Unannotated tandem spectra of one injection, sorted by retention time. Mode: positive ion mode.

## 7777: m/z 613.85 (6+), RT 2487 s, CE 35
MINOR (<5%): [1913.246]
INTERMEDIATE (5-30%): [705.035 705.653 706.835 710.504 713.523 717.742 730.345 737.827 740.941 741.623 1788.576 1887.438 1931.147 1985.796 1988.370 1990.747 1994.916 1995.928]
DOMINANT (>30%): [593.961 742.231]

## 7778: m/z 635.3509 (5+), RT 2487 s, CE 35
INTERMEDIATE (5-30%): [508.230 586.147 625.253 658.563 687.604 698.957 755.821 812.148 818.088 821.252 887.051 1966.444 1991.453]
DOMINANT (>30%): [589.677 607.323 662.983 736.887 850.615 1889.645 1918.765 1975.979 1996.918]

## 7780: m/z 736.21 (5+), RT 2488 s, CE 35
INTERMEDIATE (5-30%): [614.401 684.552 688.364 701.378 703.620 706.908 710.300 822.812 823.667 828.039 855.483 860.421 876.226 883.447 973.266 1903.259 1944.856 1946.721 1951.082]
DOMINANT (>30%): [766.913 859.802 1990.950]

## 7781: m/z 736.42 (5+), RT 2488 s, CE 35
INTERMEDIATE (5-30%): [614.458 701.452 706.772 707.436 710.208 762.590 795.348 823.436 827.961 855.010 855.759 883.531 887.818 891.980 1103.305 1890.925 1944.668 1951.556 1968.008]
DOMINANT (>30%): [766.899 860.043 1978.543]

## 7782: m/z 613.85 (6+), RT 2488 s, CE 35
INTERMEDIATE (5-30%): [584.100 586.377 590.348 701.809 705.324 710.204 713.464 717.863 718.577 730.194 737.725 1943.547 1991.185]
DOMINANT (>30%): [593.999 742.192]

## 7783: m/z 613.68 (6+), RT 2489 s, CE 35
MINOR (<5%): [564.613 708.783]
INTERMEDIATE (5-30%): [567.441 584.044 589.779 590.623 680.938 688.025 701.845 705.261 707.037 710.261 713.633 729.957 737.492 1941.385 1963.990]
DOMINANT (>30%): [593.984 717.918 742.206]

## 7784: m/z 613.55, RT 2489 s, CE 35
MINOR (<5%): [583.611]
INTERMEDIATE (5-30%): [343.205 564.460 567.100 584.624 586.398 589.372 590.054]
DOMINANT (>30%): [593.908]

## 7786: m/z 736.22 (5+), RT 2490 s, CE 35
INTERMEDIATE (5-30%): [503.148 614.351 701.160 710.361 795.020 811.499 823.226 827.847 854.988 855.590 859.426 879.580 883.505 887.652 902.240 1879.156 1901.956 1913.116 1992.094]
DOMINANT (>30%): [706.919 767.033 860.091]

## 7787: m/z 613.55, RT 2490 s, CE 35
INTERMEDIATE (5-30%): [584.367 586.277 590.582]
DOMINANT (>30%): [593.911]

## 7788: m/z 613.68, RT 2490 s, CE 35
MINOR (<5%): [564.493 590.051]
INTERMEDIATE (5-30%): [584.202 590.864]
DOMINANT (>30%): [593.951]

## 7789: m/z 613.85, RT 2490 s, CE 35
MINOR (<5%): [595.560]
INTERMEDIATE (5-30%): [564.586 584.207 590.564]
DOMINANT (>30%): [594.000]

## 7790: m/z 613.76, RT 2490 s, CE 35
MINOR (<5%): [558.864]
INTERMEDIATE (5-30%): [564.559 586.556 590.432]
DOMINANT (>30%): [594.009]

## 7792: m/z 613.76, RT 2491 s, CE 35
MINOR (<5%): [567.791 580.944 584.030]
INTERMEDIATE (5-30%): [564.516 586.296 590.477]
DOMINANT (>30%): [593.946]

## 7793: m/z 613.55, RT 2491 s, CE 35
INTERMEDIATE (5-30%): [564.437 567.531 584.450]
DOMINANT (>30%): [593.949]

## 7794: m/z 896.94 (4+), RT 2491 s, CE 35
INTERMEDIATE (5-30%): [674.132 812.024 843.398 846.366 851.489 852.106 859.401 863.703 1089.403 1119.511 1151.386 1170.004 1328.079 1328.854 1964.760 1967.659 1974.787 1977.863 1980.939]
DOMINANT (>30%): [1132.362 1226.943 1896.430]

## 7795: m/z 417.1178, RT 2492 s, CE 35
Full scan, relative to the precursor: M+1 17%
DOMINANT (>30%): [255.064 256.044]

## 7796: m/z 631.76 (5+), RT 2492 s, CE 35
INTERMEDIATE (5-30%): [508.220 582.538 621.405 650.494 653.914 683.179 746.539 755.812 789.954 801.795 803.080 1875.688 1916.905 1981.755 1998.265 1999.348]
DOMINANT (>30%): [585.939 607.273 658.409 732.236 812.264 844.625]

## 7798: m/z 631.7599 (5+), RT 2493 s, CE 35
INTERMEDIATE (5-30%): [508.225 582.233 583.328 621.165 650.367 653.890 683.253 746.737 755.520 789.794 844.456 908.560 1904.728 1965.344 1978.491 1985.001]
DOMINANT (>30%): [586.006 607.358 658.403 732.254 812.208 1900.285]

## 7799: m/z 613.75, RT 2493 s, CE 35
INTERMEDIATE (5-30%): [564.600 584.357 586.354 590.612]
DOMINANT (>30%): [594.017]

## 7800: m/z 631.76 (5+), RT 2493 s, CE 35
INTERMEDIATE (5-30%): [508.216 621.049 650.385 654.012 659.414 683.370 693.193 746.690 755.754 790.207 844.426 1837.154 1920.830 1940.875 1952.415 1955.991 1971.763]
DOMINANT (>30%): [586.082 607.255 658.465 732.315 812.152]

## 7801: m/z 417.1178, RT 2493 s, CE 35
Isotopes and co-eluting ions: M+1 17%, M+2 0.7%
DOMINANT (>30%): [255.086 256.059]

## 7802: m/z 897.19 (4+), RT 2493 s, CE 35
INTERMEDIATE (5-30%): [817.396 843.316 849.617 852.162 863.834 880.287 885.977 929.570 1003.729 1046.498 1171.031 1328.483 1852.944 1930.147 1936.006 1949.445 1970.168 1976.334 1996.787]
DOMINANT (>30%): [1089.580 1132.525 1151.573]

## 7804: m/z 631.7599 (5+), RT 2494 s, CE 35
INTERMEDIATE (5-30%): [508.184 582.320 583.353 604.820 608.348 621.044 650.454 653.808 683.095 693.119 755.749 789.896 1947.342 1960.531 1985.991]
DOMINANT (>30%): [585.985 607.272 658.431 732.216 812.065 844.478 1963.923]

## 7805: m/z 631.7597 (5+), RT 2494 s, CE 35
INTERMEDIATE (5-30%): [508.226 582.377 586.994 608.394 621.320 650.291 654.073 683.107 746.793 790.136 801.925 812.175 844.559 908.580 1946.423 1988.466 1992.921]
DOMINANT (>30%): [586.017 607.297 658.455 732.416 1986.251]

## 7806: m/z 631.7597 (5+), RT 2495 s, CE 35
INTERMEDIATE (5-30%): [508.213 582.481 605.050 608.358 621.266 650.402 653.879 683.204 746.645 755.740 789.867 811.871 812.490 908.571 1958.944 1961.358 1992.508]
DOMINANT (>30%): [586.043 607.311 658.542 732.404 844.685]

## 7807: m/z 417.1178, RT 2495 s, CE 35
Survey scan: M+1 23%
DOMINANT (>30%): [255.052 256.073]

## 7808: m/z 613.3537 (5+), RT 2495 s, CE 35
MINOR (<5%): [586.485 667.194 725.548]
INTERMEDIATE (5-30%): [564.551 584.317 590.126 676.944 688.220 697.149 701.233 701.955 705.395 713.330 730.031 737.585 740.342 741.388 1949.567 1970.128]
DOMINANT (>30%): [593.866 717.843 742.097]

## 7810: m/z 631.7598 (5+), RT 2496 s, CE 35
INTERMEDIATE (5-30%): [508.313 582.452 586.974 650.411 653.991 683.203 693.112 732.730 746.634 789.752 908.538 1885.918 1924.437 1975.070 1986.753 1998.700]
DOMINANT (>30%): [585.940 607.359 658.408 732.104 812.131 844.481]

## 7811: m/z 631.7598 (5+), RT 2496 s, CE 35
INTERMEDIATE (5-30%): [508.187 582.486 583.459 608.338 621.281 650.498 653.889 683.075 746.726 755.948 789.607 801.861 806.282 844.530 1954.821 1974.036 1993.681]
DOMINANT (>30%): [586.113 607.350 658.488 732.340 812.337]

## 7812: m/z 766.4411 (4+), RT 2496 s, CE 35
INTERMEDIATE (5-30%): [734.720 803.303 860.117 861.227 878.949 887.639 939.906 943.413 944.186 956.575 966.584 1030.093 1934.985 1984.936]
DOMINANT (>30%): [702.172 730.017 742.070 935.263 973.102 989.230 1030.805 1998.416]

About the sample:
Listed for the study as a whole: food metagenome, blank sample
Acquired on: LTQ-FT (Thermo Fisher Scientific)
This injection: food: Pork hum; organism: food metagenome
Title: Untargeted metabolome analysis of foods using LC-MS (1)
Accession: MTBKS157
